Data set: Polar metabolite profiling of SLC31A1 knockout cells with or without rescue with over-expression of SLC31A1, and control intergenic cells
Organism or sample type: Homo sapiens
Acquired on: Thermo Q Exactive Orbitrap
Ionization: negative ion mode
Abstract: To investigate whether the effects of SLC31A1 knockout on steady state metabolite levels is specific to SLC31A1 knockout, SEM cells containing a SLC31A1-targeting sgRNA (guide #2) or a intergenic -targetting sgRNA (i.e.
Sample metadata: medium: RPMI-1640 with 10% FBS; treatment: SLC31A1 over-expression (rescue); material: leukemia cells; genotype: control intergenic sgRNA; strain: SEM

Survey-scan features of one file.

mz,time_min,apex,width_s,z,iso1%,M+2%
686.422,1.73,1.6e6,9,1,48,-
314.951,1.73,1.1e6,13,-,-,-
336.327,1.73,1.0e6,18,-,-,-
672.406,1.73,9.7e5,9,1,55,-
154.996,1.73,7.7e5,5,-,-,-
339.164,1.73,6.0e5,12,-,-,-
832.570,1.73,5.5e5,10,-,-,-
395.151,1.73,5.0e5,3,-,-,-
77.794,1.73,4.9e5,11,-,-,-
337.331,1.73,4.0e5,6,-,-,-
435.958,1.75,2.6e6,11,-,-,-
265.148,1.75,1.4e6,11,-,-,-
422.973,1.76,3.6e6,15,-,-,-
283.137,1.76,3.5e6,11,1,15,-
482.254,1.76,9.9e5,6,-,-,-
321.153,1.76,6.5e5,8,-,-,-
289.024,1.76,5.5e5,13,-,-,-
447.134,1.76,5.3e5,5,-,-,-
285.271,1.76,4.3e5,7,-,-,-
313.078,1.76,3.3e5,3,-,-,-
426.999,1.78,1.6e6,10,-,-,-
269.122,1.78,9.4e5,8,-,-,-
798.249,1.79,3.1e6,16,1,39,-
275.979,1.79,2.8e6,13,-,-,-
226.006,1.79,2.5e6,12,-,-,-
365.988,1.79,2.4e6,11,-,-,-
763.204,1.79,2.2e6,11,-,-,-
281.249,1.79,2.0e6,17,1,28,-
328.183,1.79,1.8e6,13,-,-,-
742.540,1.79,1.7e6,38,-,-,-
300.152,1.79,1.6e6,11,-,-,-
327.164,1.79,1.6e6,11,-,-,-
341.060,1.79,1.4e6,11,-,-,-
325.148,1.79,1.1e6,11,-,-,-
293.122,1.79,1.0e6,7,-,-,-
673.157,1.79,8.3e5,8,-,-,-
316.010,1.79,8.3e5,6,-,-,-
81.688,1.79,7.1e5,11,-,-,-
616.472,1.79,6.8e5,12,-,-,-
226.109,1.79,5.6e5,6,-,-,-
226.000,1.79,5.4e5,7,-,-,-
309.985,1.79,5.3e5,10,-,-,-
390.240,1.79,4.3e5,9,-,-,-
355.195,1.79,4.2e5,8,-,-,-
341.179,1.80,1.0e6,12,-,-,-
276.987,1.81,3.0e6,13,-,-,-
94.114,1.81,2.8e6,11,-,-,-
224.002,1.81,2.2e6,12,-,-,-
750.545,1.81,1.9e6,40,-,-,-
94.112,1.81,1.6e6,13,-,-,-
363.978,1.81,1.6e6,12,-,-,-
416.948,1.81,1.5e6,14,-,-,-
878.972,1.81,1.5e6,13,-,-,-
744.556,1.81,1.3e6,73,-,-,-
485.992,1.81,1.3e6,15,-,-,-
94.753,1.81,1.3e6,14,-,-,-
423.229,1.81,7.9e5,8,-,-,-
311.133,1.81,7.6e5,11,-,-,-
94.224,1.81,6.4e5,6,-,-,-
305.975,1.81,5.5e5,16,-,-,-
280.952,1.81,5.0e5,6,-,-,-
94.334,1.81,4.5e5,6,-,-,-
260.992,1.83,2.7e6,12,-,-,-
379.039,1.83,1.4e6,13,-,-,-
423.035,1.83,1.3e6,9,-,-,-
257.990,1.83,1.2e6,8,-,-,-
366.981,1.84,2.8e6,8,-,-,-
391.024,1.84,2.7e6,11,-,-,-
506.979,1.84,2.7e6,12,-,-,-
249.153,1.84,2.5e6,11,-,-,-
350.017,1.84,2.5e6,13,-,-,-
378.974,1.84,2.3e6,16,-,-,-
239.060,1.84,2.1e6,8,-,-,-
815.028,1.84,2.0e6,13,-,-,-
123.999,1.84,1.9e6,13,-,-,-
259.984,1.84,1.8e6,8,-,-,-
832.985,1.84,1.5e6,9,-,-,-
168.966,1.84,1.4e6,13,-,-,-
426.987,1.84,1.3e6,8,-,-,-
105.751,1.84,1.3e6,14,-,-,-
388.061,1.84,1.2e6,13,-,-,-
94.226,1.84,1.0e6,9,-,-,-
378.811,1.84,9.5e5,13,-,-,-
269.249,1.84,9.0e5,14,-,-,-
794.553,1.84,7.6e5,22,-,-,-
108.004,1.84,7.0e5,14,-,-,-
522.953,1.84,6.8e5,5,-,-,-
288.016,1.84,6.0e5,11,-,-,-
275.006,1.84,5.6e5,7,-,-,-
522.922,1.84,5.4e5,5,-,-,-
337.947,1.84,5.3e5,6,-,-,-
271.228,1.84,5.1e5,8,-,-,-
227.202,1.86,1.6e6,14,-,-,-
305.019,1.86,1.3e6,14,-,-,-
290.990,1.86,1.0e6,12,-,-,-
281.122,1.86,7.8e5,10,-,-,-
528.273,1.86,5.5e5,16,-,-,-
239.129,1.86,5.3e5,11,-,-,-
338.107,1.86,5.1e5,14,-,-,-
821.575,1.87,3.5e6,36,-,-,-
